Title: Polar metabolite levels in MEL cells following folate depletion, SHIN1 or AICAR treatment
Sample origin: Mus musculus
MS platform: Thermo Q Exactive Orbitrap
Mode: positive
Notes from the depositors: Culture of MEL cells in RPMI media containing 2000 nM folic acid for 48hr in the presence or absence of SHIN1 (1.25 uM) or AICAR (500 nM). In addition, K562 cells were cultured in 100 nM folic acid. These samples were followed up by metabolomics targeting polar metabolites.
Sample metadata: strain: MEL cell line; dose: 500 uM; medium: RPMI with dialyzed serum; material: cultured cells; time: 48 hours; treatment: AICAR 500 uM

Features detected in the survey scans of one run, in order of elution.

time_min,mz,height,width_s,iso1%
6.33,159.092,2.7e5,19,-
6.35,138.049,2.3e6,32,-
6.35,133.032,1.3e6,26,-
6.35,84.045,9.5e5,46,-
6.35,203.116,8.2e5,13,-
6.35,213.087,8.0e5,39,-
6.35,186.096,8.0e5,19,-
6.35,167.082,4.9e5,27,-
6.35,358.198,4.1e5,40,-
6.35,152.054,3.8e5,23,-
6.35,104.053,3.3e5,24,-
6.37,138.076,2.4e6,23,-
6.37,307.076,2.0e6,16,10
6.37,204.100,1.8e6,17,-
6.37,72.045,6.8e5,36,-
6.37,137.071,6.1e5,19,-
6.37,306.080,6.1e5,17,-
6.37,158.068,5.1e5,22,-
6.37,155.069,4.0e5,23,-
6.37,207.077,3.3e5,13,-
6.37,211.089,2.8e5,13,-
6.37,139.087,2.7e5,16,-
6.40,229.099,1.6e6,17,-
6.40,172.072,6.3e5,12,-
6.40,331.152,5.0e5,23,25
6.40,151.062,4.8e5,22,-
6.40,375.121,2.7e5,17,9
6.42,281.080,7.7e5,16,10
6.42,91.717,2.6e5,9,-
6.42,113.107,2.6e5,14,-
6.45,203.095,1.4e6,16,-
6.47,301.120,5.6e5,14,-
6.47,330.147,4.3e5,12,-
6.47,74.060,4.2e5,36,-
6.47,203.027,4.0e5,7,-
6.47,109.063,3.2e5,23,-
6.49,119.082,2.0e6,12,-
6.49,103.058,1.4e6,22,-
6.49,123.055,1.3e6,12,-
6.54,223.101,5.6e5,23,-
6.57,138.055,1.0e6,22,-
6.57,317.098,8.2e5,19,-
6.57,253.080,6.5e5,40,-
6.57,159.069,2.9e5,6,-
6.59,230.103,1.9e6,22,-
6.59,236.064,1.8e6,17,-
6.59,326.071,6.5e5,14,-
6.59,260.053,5.8e5,20,-
6.59,126.055,4.8e5,25,-
6.59,286.140,4.2e5,3,-
6.59,263.124,3.6e5,17,-
6.59,112.051,3.3e5,23,-
6.59,168.066,3.0e5,23,-
6.59,270.120,3.0e5,12,-
6.59,445.130,2.7e5,12,-
6.61,123.055,2.4e6,13,7
6.61,214.083,2.0e6,17,-
6.61,185.056,1.2e6,44,-
6.61,263.050,3.9e5,10,-
6.61,160.074,3.7e5,12,-
6.61,234.105,3.2e5,19,-
6.61,95.060,2.8e5,30,-
6.64,196.072,6.8e5,17,-
6.69,158.154,9.8e5,23,12
6.69,285.229,5.7e5,11,13
6.69,367.144,4.2e5,16,20
6.69,286.140,4.0e5,3,-
6.69,167.045,3.4e5,19,-
6.74,246.095,1.1e6,16,-
6.74,305.135,7.6e5,27,13
6.74,246.109,2.6e5,39,-
6.76,161.092,1.0e6,25,-
6.76,145.061,2.6e5,29,-
6.78,177.087,1.2e6,16,7
6.78,201.051,9.5e5,44,-
6.78,247.129,6.9e5,16,14
6.78,232.108,6.7e5,16,-
6.78,152.057,3.8e5,13,-
6.78,174.088,2.8e5,23,-
6.78,412.109,2.8e5,32,-
6.83,209.004,2.7e5,46,-
6.84,286.105,4.9e5,16,11
6.86,205.082,9.6e5,18,-
6.86,234.077,8.7e5,47,-
6.86,164.056,5.7e5,18,-
6.86,180.051,4.3e5,13,-
6.86,194.103,3.3e5,23,-
6.86,324.140,2.8e5,13,6
6.86,337.077,2.7e5,35,-
6.91,184.072,6.5e5,17,-
6.91,227.064,3.4e5,15,-
6.93,202.083,8.5e5,17,-
6.93,224.065,8.2e5,15,-
6.93,199.083,6.3e5,15,-
6.93,153.027,3.8e5,13,-
6.96,307.122,3.2e5,11,8
6.98,259.104,1.7e6,3,12
6.98,137.046,7.5e5,8,-
6.98,199.072,6.0e5,10,-
6.98,286.140,3.8e5,3,-
6.98,282.119,3.1e5,3,21
6.98,466.137,2.9e5,6,-
6.98,309.128,2.6e5,3,-
7.00,329.096,1.6e6,22,-
7.00,292.114,1.5e6,17,13
7.00,240.109,9.2e5,26,10
7.00,203.122,8.7e5,29,11
7.00,125.035,7.8e5,16,-
7.00,198.124,6.8e5,20,-
7.00,190.083,5.8e5,14,-
7.00,276.119,4.1e5,12,-
7.00,186.037,4.0e5,17,-
7.00,160.097,2.7e5,19,-
7.01,367.087,5.5e5,12,11
7.03,259.104,1.3e6,4,-
7.03,191.103,8.0e5,61,-
7.03,211.012,5.7e5,17,-
7.07,118.050,1.1e6,16,-
7.07,136.061,9.7e5,12,-
7.10,240.034,5.0e5,13,-
7.10,158.043,3.9e5,12,-
7.10,283.213,3.7e5,11,13
7.10,271.128,3.3e5,12,-
7.10,214.032,3.0e5,36,-
7.10,296.149,2.6e5,10,-
7.10,248.124,2.6e5,35,-
7.12,260.124,6.0e5,24,8
7.14,221.114,2.3e6,23,-
7.14,77.091,1.5e6,9,-
7.14,144.066,1.3e6,20,8
7.14,259.104,7.2e5,6,-
7.14,158.165,4.1e5,55,-
7.14,181.029,4.0e5,23,-
7.14,290.135,3.5e5,12,-
7.18,124.087,9.8e5,16,-
7.18,168.077,8.7e5,14,-
7.18,231.145,8.7e5,16,-
7.18,129.139,4.9e5,32,-
7.18,194.118,4.2e5,40,-
7.18,156.077,2.8e5,21,-
7.20,335.107,9.1e5,18,16
7.20,309.138,6.3e5,10,14
7.22,168.069,1.4e6,28,8
7.22,165.051,1.2e6,27,13
7.22,219.098,1.0e6,14,-
7.22,140.002,4.1e5,24,-
7.22,198.088,2.9e5,18,-
7.22,214.119,2.8e5,44,-
7.26,284.077,1.9e6,9,-
7.26,239.106,1.2e6,11,-
7.26,446.135,8.7e5,8,23
7.26,418.139,5.0e5,9,16
7.26,124.025,3.1e5,22,-
7.26,354.170,3.1e5,11,-
7.26,183.029,2.7e5,14,-
7.28,331.064,1.5e6,9,15
7.28,310.114,1.2e6,9,11
7.28,488.145,3.8e5,8,9
7.28,367.198,3.3e5,8,-
7.28,311.101,3.1e5,8,-
7.30,214.083,2.4e6,9,-
7.30,352.124,2.4e6,7,10
7.30,72.081,2.2e6,16,-
7.30,186.040,2.0e6,9,-
7.30,261.072,2.0e6,15,9
7.30,205.119,1.9e6,11,-
7.30,127.050,1.9e6,14,-
7.30,289.103,1.9e6,7,12
7.30,132.102,1.1e6,9,-
7.30,283.133,8.7e5,21,26
7.30,305.098,8.4e5,10,5
7.30,252.072,8.2e5,7,-
7.30,333.093,8.2e5,9,7
7.30,213.087,7.9e5,16,-
7.30,293.075,7.8e5,9,-
7.30,245.077,7.6e5,11,-
7.30,275.088,7.5e5,16,-
7.30,170.093,7.3e5,11,-
7.30,304.151,6.8e5,8,-
7.30,233.077,6.6e5,9,-
7.30,215.067,6.5e5,21,-
7.30,243.098,6.5e5,14,-
7.30,324.093,6.3e5,9,-
7.30,199.072,6.1e5,23,-
7.30,134.045,5.7e5,9,-
7.30,123.097,5.7e5,16,-
7.30,291.071,5.5e5,11,-
7.30,371.193,5.3e5,7,-
7.30,316.103,5.2e5,9,-
7.30,277.103,4.7e5,10,-
7.30,275.124,4.7e5,9,-
7.30,188.056,4.6e5,11,-
7.30,288.071,4.4e5,10,-
7.30,268.103,4.3e5,37,-
7.30,353.119,4.3e5,9,-
7.30,172.024,4.3e5,9,-
7.30,274.054,4.2e5,5,-
7.30,109.040,4.2e5,9,-
7.30,296.098,3.9e5,9,-
7.30,172.061,3.7e5,14,-
7.30,276.072,3.7e5,10,-
7.30,184.072,3.6e5,9,-
7.30,227.103,3.6e5,11,-
7.30,327.167,3.3e5,6,-
7.30,142.050,3.3e5,16,-
7.30,301.103,3.3e5,11,-
7.30,166.087,3.2e5,11,-
7.30,424.109,3.1e5,8,-
7.30,364.088,3.1e5,9,-
7.30,308.098,3.0e5,14,-
7.30,341.182,3.0e5,6,-
7.30,252.108,2.9e5,6,-
7.30,357.177,2.9e5,8,-
7.30,428.141,2.9e5,8,-
7.30,357.093,2.9e5,7,-
7.30,321.129,2.7e5,9,-
7.30,309.128,2.6e5,8,-
7.30,411.125,2.6e5,7,-
7.30,333.129,2.6e5,9,-
7.30,319.077,2.6e5,8,-
7.32,261.145,2.0e6,8,9
7.32,266.087,8.6e5,8,-
7.32,319.114,8.2e5,8,5
7.32,374.106,5.3e5,7,-
7.32,334.114,4.9e5,8,-
7.32,257.077,4.8e5,10,-
7.32,346.077,4.4e5,9,-
7.32,298.113,4.1e5,9,-
7.32,295.114,3.8e5,6,-
7.32,376.135,3.5e5,11,-
7.32,338.108,3.3e5,8,-
7.32,272.124,3.1e5,9,-
7.32,262.056,3.0e5,11,-
7.32,375.103,3.0e5,8,-
7.32,304.066,2.7e5,11,-
7.32,282.082,2.6e5,10,-
7.32,324.129,2.6e5,9,-
7.32,292.103,2.6e5,9,-
7.32,301.128,2.5e5,7,-
7.33,187.108,1.9e6,14,-
7.33,293.098,1.7e6,7,8
7.33,143.034,1.6e6,9,-
7.33,143.045,1.5e6,18,-
7.33,117.068,1.5e6,9,-
7.33,139.050,1.5e6,11,-
7.33,200.017,1.4e6,11,-
7.33,158.045,1.2e6,11,-
7.33,206.066,1.2e6,11,-
7.33,424.145,1.2e6,8,10
7.33,294.082,1.1e6,9,3
7.33,171.040,1.1e6,11,-
7.33,193.083,9.5e5,9,-
7.33,205.082,9.3e5,11,-
7.33,234.061,8.9e5,11,-
7.33,287.088,8.4e5,9,5
7.33,467.188,7.7e5,7,-
7.33,220.045,7.3e5,14,-
7.33,208.082,7.1e5,14,-
7.33,207.050,5.9e5,9,-
7.33,367.135,5.8e5,7,-
7.33,171.029,5.7e5,9,-
7.33,164.056,5.3e5,11,-
7.33,259.093,5.1e5,13,-
7.33,201.051,5.1e5,11,-
7.33,286.104,4.7e5,11,-
7.33,224.113,4.6e5,9,-
7.33,202.035,4.5e5,7,-
7.33,291.082,4.4e5,10,-
7.33,297.093,4.1e5,7,-
7.33,191.067,3.8e5,11,-
7.33,299.088,3.5e5,9,-
7.33,214.071,3.4e5,16,-
7.33,273.072,3.3e5,10,-
7.33,321.093,3.2e5,10,-
7.33,361.124,3.1e5,20,-
7.33,264.072,2.9e5,6,-
7.33,359.072,2.8e5,14,-
7.33,170.045,2.8e5,21,-
7.33,326.108,2.8e5,11,-
7.33,320.145,2.8e5,9,-
7.33,263.104,2.7e5,7,-
7.33,373.125,2.7e5,7,-
7.33,259.056,2.7e5,8,-
7.35,328.065,3.1e5,11,-
7.37,306.082,2.1e6,10,12
7.37,116.065,1.2e6,16,-
7.37,117.018,6.4e5,11,-
7.37,122.080,6.4e5,11,-
7.37,116.063,5.6e5,11,-
7.37,290.135,5.2e5,9,-
7.37,111.019,5.1e5,9,-
7.37,421.146,4.4e5,9,21
7.37,315.082,4.2e5,8,-
7.37,374.120,3.3e5,9,-
7.37,282.119,3.2e5,7,-
7.37,132.029,3.1e5,14,-
7.41,124.089,5.3e5,14,-
7.41,155.045,3.7e5,16,-
7.41,241.117,3.2e5,23,-
7.41,157.097,3.1e5,14,-
7.43,348.104,6.9e5,9,13
7.43,446.141,4.6e5,8,-
7.43,276.119,3.2e5,8,-
7.45,194.103,1.8e6,14,-
7.45,231.134,1.1e6,11,-
7.45,116.104,9.2e5,18,-
7.45,337.161,7.4e5,18,17
7.45,354.203,7.0e5,17,19
7.45,327.159,6.9e5,16,14
7.45,390.067,6.4e5,8,22
7.45,161.056,6.2e5,11,-
7.45,121.088,5.3e5,18,-
7.45,285.072,4.7e5,16,-
7.45,116.060,4.4e5,16,-
7.45,237.148,3.9e5,11,-
7.45,257.149,2.9e5,17,-
7.45,372.056,2.9e5,10,-
7.45,505.131,2.9e5,8,-
7.47,298.128,1.2e6,8,-
7.49,74.097,1.8e6,23,-
7.49,259.104,1.1e6,5,7
7.49,288.119,5.2e5,29,-
7.49,134.081,4.9e5,16,-
7.49,469.167,2.7e5,18,28
7.52,202.082,7.2e5,16,-
7.56,378.140,1.6e6,10,18
7.56,269.075,9.5e5,10,12
7.56,203.067,6.9e5,18,-
7.56,217.119,6.6e5,21,-
7.56,189.124,5.8e5,14,-
7.56,247.106,3.9e5,11,-
7.56,384.153,3.5e5,8,-
7.56,248.090,3.4e5,14,-
7.56,348.071,3.3e5,11,-
7.56,211.072,3.2e5,16,-
7.56,207.627,2.9e5,9,-
7.56,824.149,2.6e5,11,-
7.58,383.117,2.6e5,11,-
7.60,192.087,2.3e6,16,-
7.60,366.097,1.7e6,11,14
7.60,113.035,1.7e6,14,-
7.60,245.066,1.5e6,16,-
7.60,786.165,1.4e6,14,33
7.60,229.082,1.1e6,23,-
7.60,184.061,6.1e5,18,-
7.60,301.056,5.8e5,11,6
7.60,122.081,4.8e5,9,-
7.60,392.059,4.4e5,14,-
7.60,285.058,4.1e5,17,-
7.60,343.234,4.0e5,13,7
7.60,95.024,4.0e5,14,-
7.60,344.059,2.8e5,26,-
7.60,215.176,2.8e5,14,-
7.60,250.164,2.7e5,15,-
7.60,115.039,2.6e5,18,-
7.60,368.152,2.6e5,8,-
7.64,130.068,1.8e6,14,-
7.64,169.061,1.5e6,14,10
7.64,147.044,1.4e6,14,-
7.64,119.049,1.3e6,14,-
7.64,127.076,1.1e6,14,-
7.64,156.074,1.0e6,14,-
7.64,173.082,6.0e5,14,-
7.64,155.093,5.8e5,16,-
7.64,446.134,5.4e5,10,17
7.64,150.076,3.9e5,21,-
7.64,144.096,3.9e5,14,-
7.64,323.109,3.4e5,15,-
7.64,194.113,3.0e5,11,-
7.64,178.071,2.8e5,18,-
7.64,173.104,2.8e5,14,-
7.66,444.151,5.1e5,9,23
7.66,413.199,2.8e5,11,-
7.68,229.155,2.0e6,16,10
7.68,389.119,1.7e6,8,17
7.68,175.072,1.2e6,21,-
7.68,732.555,7.8e5,9,43
7.68,786.601,7.5e5,23,44
7.68,454.178,6.2e5,9,15
7.68,758.570,5.8e5,18,57
7.68,210.097,4.6e5,16,-
7.68,512.152,3.9e5,7,28
7.68,746.606,2.6e5,50,66
7.70,399.147,1.8e6,9,8
7.70,522.179,4.4e5,8,18
7.72,219.098,2.0e6,16,11
7.72,238.073,1.8e6,16,-
7.72,336.093,1.3e6,22,-
7.72,146.081,1.2e6,14,-
7.72,328.124,1.2e6,14,8
7.72,232.082,7.0e5,16,-
7.72,331.077,6.8e5,16,-
7.72,243.028,5.6e5,14,-
7.72,404.149,5.4e5,13,-
7.72,237.077,4.2e5,16,-
7.72,162.040,4.2e5,18,-
7.72,150.998,4.2e5,18,-
7.72,209.012,3.0e5,11,-
7.72,280.136,2.9e5,13,-
7.72,138.055,2.8e5,41,-
